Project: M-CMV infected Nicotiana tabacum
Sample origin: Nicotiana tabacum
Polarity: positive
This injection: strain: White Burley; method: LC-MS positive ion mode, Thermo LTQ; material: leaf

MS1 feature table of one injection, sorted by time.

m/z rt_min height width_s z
464.8 0.64 4.2e4 2 -
342.3 0.64 4.0e4 2 -
426.9 0.64 3.8e4 3 -
632.7 0.64 3.6e4 2 -
548.7 0.64 3.4e4 2 1
966.4 0.64 2.9e4 2 -
297.0 0.64 2.7e4 2 -
718.6 0.64 2.4e4 4 -
884.6 0.64 2.3e4 2 1
713.9 0.64 2.3e4 3 -
512.9 0.64 2.2e4 3 1
213.0 0.64 2.1e4 6 -
882.7 0.64 2.0e4 3 -
862.6 0.64 1.8e4 3 -
466.9 0.64 1.5e4 2 -
715.8 0.64 1.5e4 3 -
968.3 0.64 1.5e4 2 -
839.7 0.64 1.5e4 2 -
932.8 0.64 1.2e4 4 -
366.8 0.64 5.6e4 2 -
259.0 0.64 5.2e4 3 -
700.7 0.64 5.1e4 2 -
702.5 0.64 3.8e4 1 -
536.8 0.64 3.5e4 2 -
784.7 0.64 3.3e4 3 -
793.9 0.64 2.9e4 3 -
378.9 0.64 2.9e4 2 -
528.8 0.64 2.7e4 3 -
580.8 0.64 2.6e4 2 -
680.7 0.64 2.6e4 3 1
669.9 0.64 2.4e4 2 -
237.3 0.64 2.3e4 1 -
752.7 0.64 2.2e4 3 -
906.5 0.64 2.0e4 2 1
586.9 0.64 1.9e4 1 -
836.7 0.64 1.9e4 3 -
745.7 0.64 1.8e4 1 -
624.6 0.64 1.8e4 1 -
664.8 0.64 1.7e4 1 -
835.6 0.64 1.7e4 4 -
